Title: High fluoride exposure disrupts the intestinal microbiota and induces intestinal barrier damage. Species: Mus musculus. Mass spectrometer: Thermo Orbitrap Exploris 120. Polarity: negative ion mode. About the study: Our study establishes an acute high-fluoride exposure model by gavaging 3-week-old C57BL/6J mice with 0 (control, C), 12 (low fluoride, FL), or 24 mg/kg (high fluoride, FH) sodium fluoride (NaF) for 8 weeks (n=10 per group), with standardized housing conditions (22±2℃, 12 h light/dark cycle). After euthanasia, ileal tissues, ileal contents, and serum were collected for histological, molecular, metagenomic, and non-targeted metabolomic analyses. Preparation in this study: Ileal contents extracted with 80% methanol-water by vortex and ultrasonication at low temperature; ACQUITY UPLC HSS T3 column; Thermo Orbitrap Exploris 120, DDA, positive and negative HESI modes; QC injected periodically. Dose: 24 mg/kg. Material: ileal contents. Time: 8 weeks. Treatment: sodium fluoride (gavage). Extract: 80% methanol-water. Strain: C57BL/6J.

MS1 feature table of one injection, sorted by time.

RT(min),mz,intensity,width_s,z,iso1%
4.75,633.3624,7.8e5,2,-,-
4.75,461.2892,5.8e5,5,-,-
4.75,553.3359,5.6e5,3,-,-
4.75,524.1638,4.4e5,2,-,-
4.75,329.2325,3.9e6,3,1,25
4.75,523.1997,3.6e6,3,1,39
4.75,877.5813,1.9e6,2,1,49
4.75,491.7551,1.8e6,3,-,-
4.75,498.3638,7.0e5,3,-,-
4.75,227.1283,4.6e5,2,-,-
4.76,391.1783,2.6e6,16,-,-
4.76,702.8869,2.0e6,2,2,69
4.76,217.8534,1.4e6,11,-,-
4.76,605.1142,1.2e6,2,1,48
4.76,90.1714,1.1e6,2,-,-
4.76,595.2426,7.4e5,10,-,-
4.76,478.2935,4.9e5,4,-,-
4.76,880.6006,4.6e5,4,-,-
4.76,434.2901,4.3e5,3,-,-
4.76,112.8184,4.2e5,2,-,-
4.76,386.2361,2.1e6,13,-,-
4.76,719.5088,2.0e6,2,1,56
4.76,646.3303,1.4e6,4,-,-
4.76,410.2357,1.2e6,18,-,-
4.76,277.7695,8.4e5,5,-,-
4.76,485.2904,8.1e5,5,-,-
4.76,468.2599,7.1e5,3,-,-
4.76,694.8892,5.5e5,1,2,72
4.76,847.5110,5.3e5,2,-,-
4.76,637.3937,4.5e5,3,-,-
4.77,627.3523,2.9e6,2,1,42
4.77,543.2985,1.9e6,3,1,32
4.77,721.5238,1.6e6,2,1,49
4.77,349.2141,1.4e6,3,-,-
4.77,413.1623,1.3e6,2,1,34
4.77,214.8589,8.1e5,9,-,-
4.77,492.2555,6.7e5,4,-,-
4.77,316.7784,6.4e5,10,-,-
4.77,849.5242,4.8e5,3,-,-
4.77,200.8584,4.6e5,6,-,-
